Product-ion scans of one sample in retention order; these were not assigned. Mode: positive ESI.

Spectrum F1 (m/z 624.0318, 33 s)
> 60 %: 622.0293 | 5–25 %: 540.0049 | ≤ 5 %: 477.9871	558.0151	393.9691	475.9930	455.9865

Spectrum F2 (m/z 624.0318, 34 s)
> 60 %: 622.0287 | 5–25 %: 540.0040 | ≤ 5 %: 477.9873	558.0145	475.9927	624.0319	393.9711	455.9854

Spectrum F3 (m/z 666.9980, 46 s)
> 60 %: 622.0278 | 5–25 %: 623.0262	540.0028	477.9846	602.0281 | ≤ 5 %: 413.0005	402.1021	593.5247	475.9927	310.9341	520.0309	621.6860	289.9352	352.9999	558.0111	593.0163	409.9483	625.0359	626.1794	527.3452	540.1065	255.9178	109.0984	354.2745	420.7766	578.0483	305.9213	415.9731	608.0922	125.9918	593.4084	624.0245	314.8969	354.9895	359.2454	582.0697

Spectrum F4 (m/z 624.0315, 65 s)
> 60 %: 622.0285 | 5–25 %: 540.0045 | ≤ 5 %: 477.9879	558.0144	393.9691	475.9918	455.9853	624.0327

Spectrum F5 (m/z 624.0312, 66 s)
> 60 %: 622.0284 | 5–25 %: 540.0037 | ≤ 5 %: 477.9869	558.0131	393.9694	455.9850	475.9915	624.0315

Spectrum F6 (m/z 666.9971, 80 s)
> 60 %: 622.0261 | 5–25 %: 623.0314	558.0069	357.2157	540.0009	602.0060	245.9774	199.1086	278.1665	457.9923	295.7136	511.1754	625.0409 | ≤ 5 %: 129.1076	187.0756	165.1192	244.1260	252.9248	256.1659	336.0225	491.7470	195.1096	231.1051	272.0803	333.9452	306.0604	475.9888	234.1489	290.1479	181.0994	452.1830	291.9452	390.1077	415.9709	538.0067	556.1755

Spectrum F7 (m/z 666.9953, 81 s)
> 60 %: 622.0270 | 5–25 %: 540.0039	623.0306	393.8778	368.1649	624.0228	215.1427	257.1211	294.8801	651.8392	487.2261	309.9497	447.8735	648.9805	216.1555	257.0988	416.1452	533.9570	201.0852	389.0954	483.8842 | ≤ 5 %: 393.0931	458.9967	602.0295	298.9869	306.1021	47.9024	451.4858	296.9933	625.0657	428.9831	211.1496	606.1478	125.9905	142.0867	267.9388

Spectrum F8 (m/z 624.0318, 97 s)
> 60 %: 622.0291 | 5–25 %: 540.0047 | ≤ 5 %: 477.9885	558.0143	393.9693	475.9920	455.9850

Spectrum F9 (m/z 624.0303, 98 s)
> 60 %: 622.0284 | 5–25 %: 540.0043 | ≤ 5 %: 477.9864	558.0145	393.9691	475.9906	455.9863	624.0312

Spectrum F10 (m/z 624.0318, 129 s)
> 60 %: 622.0287 | 5–25 %: 540.0048 | ≤ 5 %: 477.9881	558.0141	475.9907	393.9691	455.9857	624.0315

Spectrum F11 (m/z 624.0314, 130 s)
> 60 %: 622.0287 | 5–25 %: 540.0047 | ≤ 5 %: 477.9875	558.0168	393.9695	475.9937	624.0315	455.9871

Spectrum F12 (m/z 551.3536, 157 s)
> 60 %: 551.3525 | 5–25 %: 324.2459	323.2557	402.2460	327.2286	413.1667	178.1081	235.1113	315.2289	341.1620	223.1344	133.0860	249.1459	426.2092	295.1248	506.3563	218.1241	277.1497	287.1427	313.2169	184.1096	142.1200	261.1082	293.2001	244.1356	275.1945	281.2418	321.2427	325.2417	544.1429	277.2195	324.3246	191.1459	250.1257	250.1823	285.2260

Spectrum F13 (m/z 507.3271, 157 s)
> 60 %: 507.3273 | 5–25 %: 211.1407	367.1820	421.2257	204.1440	223.9725	227.9644	269.0824	323.2195	171.0593	155.0630	147.1157	289.1672	126.0678	324.1958	329.2149	487.4198	181.0649	187.0758	258.0434	458.4651 | ≤ 5 %: 289.0151	402.1862	371.1703	369.1997	279.1025	281.1818	505.1270	505.3370	138.1015	271.1667	309.1460	349.1790	373.0750	436.2310	136.0605

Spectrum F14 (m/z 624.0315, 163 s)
> 60 %: 622.0284 | 5–25 %: 540.0042 | ≤ 5 %: 477.9875	558.0143	475.9912	393.9696	455.9846	624.0305

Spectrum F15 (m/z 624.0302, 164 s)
> 60 %: 622.0287 | 5–25 %: 540.0045 | ≤ 5 %: 477.9873	558.0148	393.9692	475.9909	455.9871	624.0314

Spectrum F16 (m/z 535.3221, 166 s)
> 60 %: 535.3209 | 25–60 %: 532.3898 | 5–25 %: 365.2719	147.1155	210.0850	321.2336	255.2313	179.1013	245.1363	285.1550	229.1119	303.2258	243.1951	241.1412	140.0445	173.0954	351.2429	140.0633	196.1298	233.1249	234.1123	426.0116	523.2357	533.3323	445.2354	214.9852	269.0786	295.1805	339.1852	507.3042	236.1239	323.2456	327.2373	533.3883	212.1472	265.2546

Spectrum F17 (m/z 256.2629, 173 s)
> 60 %: 256.2625 | 5–25 %: 107.0856	116.1070	121.0983	133.1019	171.1163	209.1528	131.0869	196.1104	111.1153	143.1597	177.1199	219.2056	239.1853	152.0603	117.0725	240.1854	143.0860	165.0170 | ≤ 5 %: 123.0771	242.1394	62.0670	170.0934	117.0919	105.0693	167.0713	201.1247	162.1342	229.1302	130.1263	158.1576	199.1731	106.0616	148.0840	155.0852	186.1795

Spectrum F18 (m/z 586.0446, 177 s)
> 60 %: 558.0180 | 25–60 %: 586.0495	475.9899 | 5–25 %: 559.0165	301.1409	321.2375	255.1299	162.8919	333.2664	413.9842	315.2321	306.9583	486.5860	267.1196	322.1694	352.2908	250.0941	287.2368	313.1674	112.9859	299.1967	323.0977	191.9491	288.1066	311.2339	392.9672	255.0029	313.2238	349.9466	364.1865	373.9621	386.1683	393.9684	133.0813	331.1397	331.0095

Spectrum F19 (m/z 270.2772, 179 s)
> 60 %: 258.1965	135.0811	145.1022	270.2776	188.1172	201.1647 | 25–60 %: 157.1011	171.1158	159.1153	185.1260	133.1020	159.0791	119.0838	173.0947	163.1128	143.0845	155.0827	147.0856	161.1319	147.1187	175.1151	123.0800	155.0555	254.1972 | 5–25 %: 116.0232	186.2183	116.1110	158.0725	199.1470	117.0674	131.0966	107.0828	115.0574	97.1046	116.0788	105.0671

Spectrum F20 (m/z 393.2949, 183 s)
> 60 %: 149.0227 | 5–25 %: 150.0279	393.2916	379.2545 | ≤ 5 %: 167.0323	181.0460	351.2357	135.1045	193.2014	279.2517	320.2279	174.9915	285.8001	121.0234	157.9874	281.1683	155.1100	114.0894	229.1541	307.1708	309.1528	239.1915	317.2753	204.1467	309.0584	139.0725	278.1202	310.1671	225.1310	227.0528	283.2118	349.2295	355.2256	391.3062	262.2076	269.2778

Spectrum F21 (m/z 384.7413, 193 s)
> 60 %: 338.3394 | 25–60 %: 153.1257	303.3008	321.3140	240.2352	181.1560	339.3445	111.0779 | 5–25 %: 304.3053	107.0833	195.1753	254.2802	125.0965	198.1789	382.4486	159.0839	109.1132	177.1652	183.9679	228.2289	237.2162	114.1258	177.0356	205.1929	214.2557	268.2551	295.2017	296.3298	222.2388	149.1326	186.1202	283.0618	187.0760	274.1307	311.1346	121.0996

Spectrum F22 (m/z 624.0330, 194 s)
> 60 %: 622.0291 | 5–25 %: 540.0049 | ≤ 5 %: 558.0158	477.9883	475.9916	624.0345	393.9698

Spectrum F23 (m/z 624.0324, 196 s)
> 60 %: 622.0294 | 5–25 %: 540.0056	477.9886 | ≤ 5 %: 558.0162	393.9709	475.9918	455.9852	413.9765	415.9726	331.9524	541.0082	624.0349

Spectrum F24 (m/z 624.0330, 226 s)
> 60 %: 622.0291 | 5–25 %: 540.0056	477.9892 | ≤ 5 %: 558.0148	455.9865	393.9710	624.0320	475.9919	413.9770	415.9704	331.9531

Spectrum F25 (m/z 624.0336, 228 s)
> 60 %: 622.0291 | 5–25 %: 540.0045	477.9879 | ≤ 5 %: 558.0159	475.9920	393.9701	455.9872	624.0326	413.9744

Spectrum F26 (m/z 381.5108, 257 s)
> 60 %: 313.2037 | 25–60 %: 295.1936 | 5–25 %: 133.9703	243.9370	332.2258	115.9601	184.9640	222.9014	198.9602	152.8870	319.0480	331.2106	332.9330	156.9923	188.9214	206.8882	301.0478	349.0045	204.8917	205.9718	245.0901	359.2437	228.0865	273.1309	335.9464	125.9901	229.9245	270.8755	299.0080	233.0161	248.9103	331.9597	182.9447	303.9883	285.9527

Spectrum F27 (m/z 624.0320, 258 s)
> 60 %: 622.0289 | 5–25 %: 540.0051 | ≤ 5 %: 477.9882	558.0152	393.9692	475.9917	455.9860	624.0323	331.9523

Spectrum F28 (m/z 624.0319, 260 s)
> 60 %: 622.0287 | 5–25 %: 540.0049 | ≤ 5 %: 477.9887	558.0139	475.9926	393.9696	455.9854	624.0317	413.9761

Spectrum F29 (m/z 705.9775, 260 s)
> 60 %: 644.0101 | 5–25 %: 705.9814	622.0259	471.1885	475.1144	674.3453	484.9610	133.0470	473.0240	509.1468	568.7960	626.3792	296.1277	327.2091	358.1541	583.4043	462.9577	549.8424	570.2475	376.2298	438.0014	583.9998	148.0914	267.1848	236.1213	515.8154	603.0273	592.6976	160.1008	279.1191	459.9389	527.7111	495.2227	522.1959	262.9358	270.1627

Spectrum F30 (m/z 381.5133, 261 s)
> 60 %: 295.1926	331.2159 | 25–60 %: 313.2033	247.9306	204.8848 | 5–25 %: 97.9947	189.0439	359.2401	319.0506	297.9948	332.2217	219.1087	321.0183	100.0312	247.1138	320.0470	185.9438	212.9995	247.0076	176.8926	192.0649	198.1283	285.1112	329.9552	352.0039	186.9263	156.9972	260.1936	317.9947	128.0709	197.0973	214.8544	245.0652

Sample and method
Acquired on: maXis
Run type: blank
Study: Cave Bacteria Metabolic Profiling
Keywords: Cave Bacteria
